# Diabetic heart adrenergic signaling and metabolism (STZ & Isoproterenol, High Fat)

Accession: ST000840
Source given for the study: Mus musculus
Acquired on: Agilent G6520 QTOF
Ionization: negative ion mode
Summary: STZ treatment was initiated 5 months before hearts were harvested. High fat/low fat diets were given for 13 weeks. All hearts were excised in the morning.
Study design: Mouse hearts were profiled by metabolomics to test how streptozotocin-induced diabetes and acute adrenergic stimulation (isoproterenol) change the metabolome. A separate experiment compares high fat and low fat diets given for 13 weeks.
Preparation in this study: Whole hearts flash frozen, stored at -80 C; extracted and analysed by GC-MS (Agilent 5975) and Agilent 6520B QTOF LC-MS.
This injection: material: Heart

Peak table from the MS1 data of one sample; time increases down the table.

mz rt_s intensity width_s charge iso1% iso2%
392.262 1652 8.7e2 11 - - -
339.015 1652 8.1e2 56 - - -
289.892 1652 7.8e2 46 - - -
347.189 1652 7.0e2 14 - - -
714.160 1653 1.1e3 25 - - -
245.177 1653 7.6e2 14 - - -
249.020 1654 1.0e3 16 - - -
313.894 1654 6.7e2 12 - - -
440.848 1654 6.6e2 46 - - -
501.242 1655 1.1e3 25 - - -
302.911 1655 8.7e2 46 - - -
161.831 1655 8.6e2 13 - - -
380.881 1655 8.1e2 11 - - -
450.283 1655 7.3e2 6 - - -
502.258 1655 6.7e2 6 - - -
389.281 1656 1.1e3 9 - - -
338.876 1656 1.0e3 63 - - -
462.250 1656 8.0e2 7 - - -
326.011 1656 6.3e2 19 - - -
273.869 1657 7.5e2 16 - - -
588.929 1658 9.0e2 10 - - -
607.344 1658 8.9e2 20 - - -
171.123 1658 8.0e2 14 - - -
699.352 1658 7.8e2 24 - - -
451.274 1658 7.5e2 17 - - -
202.042 1658 7.1e2 37 - - -
392.268 1659 1.2e3 7 - - -
273.866 1659 8.2e2 23 - - -
209.054 1659 7.3e2 43 - - -
276.916 1659 7.3e2 36 - - -
304.150 1660 9.1e2 14 - - -
138.929 1660 8.4e2 58 - - -
278.136 1660 7.0e2 46 - - -
330.900 1661 1.1e3 20 - - -
349.182 1661 1.1e3 15 - - -
318.128 1661 8.6e2 10 - - -
418.228 1661 8.0e2 28 - - -
230.972 1661 7.7e2 36 - - -
577.102 1661 6.9e2 8 - - -
326.169 1662 1.2e3 10 - - -
715.153 1662 1.1e3 36 - - -
529.266 1662 8.1e2 11 - - -
281.231 1662 8.0e2 13 - - -
481.154 1663 1.2e3 18 - - -
446.230 1663 9.0e2 20 - - -
459.277 1663 8.4e2 9 - - -
366.866 1663 8.0e2 4 - - -
290.886 1663 6.8e2 6 - - -
473.260 1664 1.2e3 22 - - -
274.037 1664 8.5e2 16 - - -
433.118 1664 8.2e2 16 - - -
290.046 1664 6.6e2 16 - - -
591.311 1664 6.6e2 18 - - -
321.183 1665 7.2e2 12 - - -
709.313 1665 6.6e2 6 - - -
513.267 1666 9.5e2 21 - - -
171.127 1666 9.4e2 22 - - -
408.252 1666 6.9e2 24 - - -
365.203 1666 6.6e2 25 - - -
407.135 1666 6.4e2 16 - - -
260.904 1667 1.2e3 104 - - -
381.212 1667 1.1e3 10 - - -
448.247 1667 1.0e3 18 - - -
314.887 1667 9.9e2 19 - - -
197.945 1667 7.7e2 42 - - -
337.881 1668 1.1e3 51 - - -
434.270 1668 9.6e2 30 - - -
253.003 1668 8.1e2 39 - - -
635.322 1669 1.2e3 22 - - -
425.233 1669 1.0e3 11 - - -
469.259 1669 8.4e2 8 - - -
390.232 1670 1.1e3 24 - - -
828.954 1670 9.4e2 269 - - -
513.278 1670 9.3e2 4 - - -
268.884 1670 9.2e2 22 - - -
380.883 1671 7.4e2 16 - - -
515.255 1672 9.9e2 21 - - -
773.118 1672 7.3e2 38 1 57 -
459.278 1675 9.3e2 7 - - -
318.131 1675 9.1e2 99 - - -
490.267 1675 7.7e2 25 - - -
491.247 1675 6.7e2 9 - - -
290.886 1675 6.6e2 13 - - -
517.255 1676 7.9e2 13 - - -
345.067 1676 7.2e2 5 - - -
134.963 1676 6.9e2 46 - - -
829.257 1676 6.4e2 14 - - -
270.234 1676 6.4e2 14 - - -
351.200 1677 1.2e3 15 - - -
463.263 1677 9.9e2 7 - - -
361.169 1677 9.8e2 10 - - -
519.085 1678 1.2e3 85 - - -
335.885 1678 1.1e3 21 - - -
327.008 1678 1.1e3 79 - - -
202.043 1678 8.1e2 11 - - -
290.041 1678 7.5e2 10 - - -
369.222 1678 7.4e2 24 - - -
409.218 1678 6.8e2 9 - - -
607.355 1679 9.1e2 43 - - -
503.261 1679 8.0e2 12 - - -
494.948 1679 7.3e2 20 - - -
444.216 1679 6.8e2 6 - - -
241.201 1680 1.0e3 23 - - -
639.182 1680 9.9e2 22 - - -
177.028 1681 1.1e3 38 - - -
422.214 1681 1.0e3 11 - - -
333.251 1681 8.8e2 27 - - -
395.228 1682 9.3e2 10 - - -
553.172 1682 7.7e2 16 - - -
505.257 1682 7.0e2 7 - - -
192.057 1683 9.6e2 83 - - -
439.248 1683 9.4e2 9 - - -
591.306 1683 7.1e2 15 - - -
132.858 1683 7.0e2 26 - - -
350.842 1684 9.5e2 43 - - -
466.107 1684 6.8e2 20 - - -
316.865 1685 9.7e2 56 - - -
444.948 1685 7.2e2 35 - - -
335.883 1686 1.0e3 30 - - -
577.113 1687 1.0e3 30 1 52 73
473.260 1687 9.9e2 24 - - -
445.208 1687 9.4e2 7 - - -
503.254 1687 8.4e2 12 - - -
539.116 1687 8.4e2 22 - - -
435.252 1687 7.9e2 41 - - -
486.232 1687 7.1e2 29 - - -
416.243 1688 1.0e3 11 - - -
553.169 1688 8.5e2 22 - - -
422.206 1688 8.4e2 21 - - -
268.888 1688 8.1e2 17 - - -
418.224 1688 7.8e2 31 - - -
192.896 1688 6.8e2 10 - - -
339.012 1688 6.6e2 10 - - -
195.896 1689 1.2e3 7 - - -
330.958 1690 1.2e3 12 - - -
314.891 1690 9.9e2 9 - - -
488.260 1690 8.9e2 25 - - -
459.283 1691 8.1e2 5 - - -
463.121 1691 7.6e2 6 - - -
519.258 1691 6.8e2 11 - - -
332.896 1691 6.5e2 20 - - -
539.120 1691 6.4e2 4 - - -
635.322 1691 1.2e3 27 - - -
361.172 1691 7.8e2 33 - - -
276.915 1691 7.3e2 53 - - -
443.216 1691 7.2e2 18 - - -
673.339 1692 9.2e2 7 - - -
241.202 1692 8.5e2 63 - - -
380.884 1692 8.2e2 15 - - -
727.329 1692 6.9e2 22 - - -
517.256 1692 6.7e2 16 - - -
711.904 1692 6.4e2 6 - - -
259.903 1693 1.2e3 8 - - -
695.147 1693 8.7e2 26 - - -
465.264 1693 7.0e2 11 - - -
155.938 1695 1.1e3 14 - - -
337.880 1697 1.1e3 72 - - -
404.209 1697 8.2e2 41 - - -
249.022 1698 1.3e3 56 - - -
136.881 1698 9.9e2 40 - - -
409.226 1698 8.3e2 24 - - -
120.027 1698 7.3e2 20 - - -
459.273 1698 7.2e2 8 - - -
416.247 1699 1.2e3 39 - - -
589.142 1699 1.0e3 35 - - -
274.036 1699 8.6e2 74 - - -
345.067 1699 7.8e2 20 - - -
138.930 1699 7.1e2 47 - - -
334.125 1699 6.6e2 27 - - -
591.141 1699 6.5e2 30 - - -
390.284 1700 1.2e3 9 - - -
369.221 1700 1.2e3 24 1 33 -
313.237 1700 8.4e2 5 - - -
339.178 1700 6.5e2 26 - - -
432.243 1701 1.1e3 41 - - -
293.163 1701 9.1e2 9 - - -
280.888 1701 8.9e2 38 - - -
195.017 1701 8.0e2 14 - - -
193.042 1701 6.9e2 15 - - -
517.248 1701 6.8e2 8 - - -
209.056 1701 6.7e2 13 - - -
617.314 1701 6.6e2 11 - - -
380.879 1702 7.9e2 17 - - -
407.135 1702 6.9e2 30 - - -
269.232 1703 9.0e2 19 - - -
297.807 1703 8.2e2 24 - - -
253.006 1703 7.2e2 20 - - -
171.127 1703 7.1e2 8 - - -
261.111 1703 7.1e2 25 - - -
248.957 1704 9.8e2 19 - - -
503.251 1704 7.7e2 9 - - -
347.193 1704 7.3e2 18 - - -
699.354 1704 6.7e2 21 - - -
602.208 1705 1.0e3 29 - - -
368.227 1705 9.0e2 32 - - -
230.974 1705 8.3e2 18 - - -
434.264 1705 7.6e2 10 - - -
304.153 1705 7.3e2 28 - - -
699.347 1705 7.2e2 39 - - -
333.249 1706 1.1e3 30 - - -
475.273 1706 8.9e2 25 - - -
366.866 1706 7.2e2 13 - - -
515.256 1706 7.2e2 26 - - -
501.245 1707 9.0e2 15 - - -
1121.972 1707 7.5e2 46 - - -
443.214 1708 6.5e2 4 - - -
448.245 1709 6.8e2 17 - - -
289.894 1709 6.7e2 24 - - -
356.975 1709 6.5e2 9 - - -
432.240 1710 1.1e3 81 - - -
212.066 1710 7.9e2 25 - - -
120.028 1711 7.1e2 11 - - -
261.116 1711 7.0e2 7 - - -
330.960 1712 1.2e3 13 - - -
443.228 1712 7.0e2 8 - - -
463.120 1712 6.8e2 8 - - -
280.884 1712 6.6e2 11 - - -
445.208 1713 1.1e3 9 - - -
408.251 1713 7.4e2 17 - - -
709.194 1713 6.3e2 22 - - -
369.223 1714 1.2e3 25 - - -
260.901 1714 8.4e2 7 - - -
440.849 1714 6.9e2 38 - - -
488.259 1714 6.4e2 11 - - -
291.084 1714 6.4e2 8 - - -
171.126 1715 8.4e2 24 - - -
270.878 1715 7.3e2 9 - - -
338.876 1716 7.2e2 55 - - -
465.254 1717 7.0e2 8 - - -
310.884 1719 1.1e3 54 - - -
793.272 1720 9.0e2 10 - - -
339.015 1721 8.2e2 30 - - -
444.954 1721 8.1e2 13 - - -
693.939 1721 6.8e2 49 - - -
422.211 1722 8.8e2 62 - - -
273.868 1723 1.1e3 60 - - -
503.255 1725 9.5e2 41 - - -
603.933 1725 8.7e2 235 - - -
448.244 1725 6.7e2 15 - - -
249.019 1726 1.1e3 12 - - -
475.265 1726 6.4e2 17 - - -
358.862 1727 8.4e2 85 - - -
449.267 1727 8.0e2 12 - - -
361.170 1727 7.6e2 14 - - -
380.884 1727 6.9e2 14 - - -
673.325 1727 6.5e2 20 - - -
347.191 1727 6.3e2 7 - - -
463.256 1728 8.1e2 24 - - -
1004.968 1728 7.2e2 58 - - -
643.331 1728 6.4e2 22 - - -
489.256 1729 1.0e3 57 1 41 -
793.283 1729 8.9e2 30 - - -
473.261 1729 8.4e2 18 - - -
268.885 1730 8.3e2 88 - - -
230.970 1731 7.2e2 17 - - -
515.251 1731 7.1e2 10 - - -
260.904 1732 1.2e3 31 - - -
274.864 1733 1.1e3 10 - - -
249.022 1733 1.0e3 8 - - -
448.247 1733 7.6e2 20 - - -
327.009 1734 9.7e2 42 - - -
318.867 1734 8.4e2 62 - - -
345.066 1734 8.0e2 26 - - -
276.914 1734 6.7e2 14 - - -
280.967 1735 1.1e3 35 - - -
697.143 1735 9.2e2 44 - - -
195.016 1735 6.9e2 7 - - -
316.865 1736 9.4e2 38 - - -
293.159 1736 7.3e2 18 - - -
369.222 1736 6.9e2 13 - - -
473.257 1737 9.1e2 34 - - -
561.294 1737 6.7e2 26 - - -
446.223 1737 6.6e2 8 - - -
407.141 1737 6.4e2 6 - - -
380.880 1738 7.2e2 30 - - -
416.245 1738 7.1e2 27 - - -
171.126 1738 6.6e2 16 - - -
263.994 1740 7.5e2 27 - - -
581.337 1741 7.0e2 41 - - -
673.222 1742 7.2e2 17 1 62 -
212.067 1743 7.6e2 18 - - -
393.266 1743 6.4e2 37 - - -
466.103 1744 6.7e2 43 - - -
334.120 1744 6.3e2 9 - - -
273.866 1745 9.3e2 35 - - -
479.156 1745 6.6e2 8 - - -
263.088 1745 6.3e2 27 - - -
120.028 1746 7.1e2 17 - - -
709.199 1746 7.0e2 20 - - -
487.260 1747 1.2e3 21 - - -
276.916 1747 8.1e2 7 - - -
202.041 1747 7.7e2 44 - - -
561.287 1747 7.2e2 18 - - -
443.217 1747 6.7e2 26 - - -
330.960 1748 1.2e3 27 - - -
501.245 1748 9.1e2 26 - - -
339.015 1749 7.2e2 18 - - -
293.164 1750 8.7e2 7 - - -
234.980 1750 8.0e2 12 - - -
435.249 1750 6.9e2 26 - - -
314.890 1751 9.3e2 9 - - -
515.261 1751 7.2e2 9 - - -
280.889 1751 6.9e2 45 - - -
230.970 1751 6.5e2 18 - - -
274.864 1752 1.0e3 37 - - -
444.220 1752 7.4e2 4 - - -
318.869 1752 7.1e2 10 - - -
136.880 1753 8.8e2 24 - - -
332.899 1753 6.5e2 24 - - -
636.177 1754 6.9e2 5 - - -
461.251 1755 1.1e3 20 - - -
311.147 1755 8.2e2 6 - - -
297.806 1755 6.7e2 29 - - -
265.008 1755 6.3e2 32 - - -
333.247 1756 6.9e2 14 - - -
465.268 1756 6.6e2 12 - - -
445.218 1757 8.5e2 18 - - -
212.068 1757 6.3e2 17 - - -
461.258 1759 9.7e2 17 - - -
274.033 1759 7.9e2 22 - - -
332.895 1759 6.7e2 19 - - -
330.961 1760 1.1e3 8 - - -
525.314 1760 6.7e2 18 - - -
287.896 1761 1.1e3 64 - - -
345.072 1761 6.4e2 6 - - -
488.249 1762 7.0e2 18 - - -
380.886 1762 6.6e2 9 - - -
487.257 1763 1.0e3 49 - - -
447.249 1763 9.9e2 23 - - -
600.207 1763 8.8e2 36 - - -
261.111 1763 6.8e2 28 - - -
561.293 1764 8.8e2 22 - - -
311.893 1764 8.8e2 51 - - -
274.037 1764 8.3e2 17 - - -
407.137 1764 8.2e2 68 - - -
503.248 1764 7.1e2 8 - - -
291.077 1765 9.8e2 12 - - -
284.251 1765 7.7e2 77 - - -
193.045 1765 6.4e2 28 - - -
280.967 1766 8.4e2 58 - - -
120.026 1766 7.2e2 18 - - -
448.238 1766 7.0e2 22 - - -
440.848 1766 6.4e2 32 - - -
248.958 1767 1.2e3 16 - - -
350.840 1767 7.6e2 110 - - -
444.219 1767 6.5e2 14 - - -
259.907 1768 1.1e3 6 - - -
293.160 1768 9.7e2 28 - - -
447.247 1768 9.6e2 21 - - -
337.879 1768 9.0e2 15 - - -
311.889 1768 7.3e2 10 - - -
489.254 1768 6.6e2 7 1 51 -
280.885 1768 6.4e2 24 - - -
202.040 1769 9.1e2 36 - - -
241.202 1770 7.7e2 75 - - -
276.916 1770 6.3e2 50 - - -
314.887 1771 1.1e3 103 - - -
335.887 1771 8.6e2 11 - - -
984.966 1772 6.5e2 12 - - -
209.054 1773 9.6e2 72 - - -
335.882 1774 7.4e2 14 - - -
261.038 1774 6.8e2 19 - - -
234.979 1774 6.6e2 10 - - -
333.250 1774 6.5e2 24 - - -
489.262 1775 8.2e2 9 - - -
711.907 1775 7.4e2 119 - - -
332.898 1775 7.2e2 30 - - -
422.209 1776 9.5e2 48 - - -
501.242 1776 8.3e2 19 - - -
1004.966 1776 6.5e2 56 - - -
195.798 1776 6.4e2 8 - - -
339.013 1776 6.3e2 21 - - -
430.952 1777 1.1e3 49 - - -
691.945 1777 9.9e2 154 - - -
361.170 1777 8.4e2 61 - - -
161.831 1778 1.2e3 235 - - -
159.834 1778 1.2e3 98 - - -
444.950 1778 6.7e2 63 - - -
256.221 1779 9.2e2 138 - - -
138.929 1779 6.8e2 41 - - -
463.263 1780 7.5e2 18 - - -
192.059 1780 7.2e2 33 - - -
209.052 1780 7.0e2 16 - - -
134.961 1780 6.5e2 29 - - -
444.113 1781 6.7e2 30 - - -
380.879 1781 6.6e2 41 - - -
473.260 1782 7.4e2 15 - - -
212.066 1782 7.3e2 24 - - -
334.124 1782 6.7e2 50 - - -
209.922 1782 6.4e2 24 - - -
302.910 1783 8.3e2 16 - - -
291.081 1783 8.0e2 5 - - -
253.002 1783 7.8e2 28 - - -
338.875 1784 8.5e2 17 - - -
561.298 1784 8.0e2 18 - - -
345.068 1786 1.0e3 25 - - -
293.163 1786 1.0e3 46 - - -
195.018 1786 7.8e2 12 - - -
635.326 1786 6.7e2 29 - - -
193.040 1787 8.0e2 17 - - -
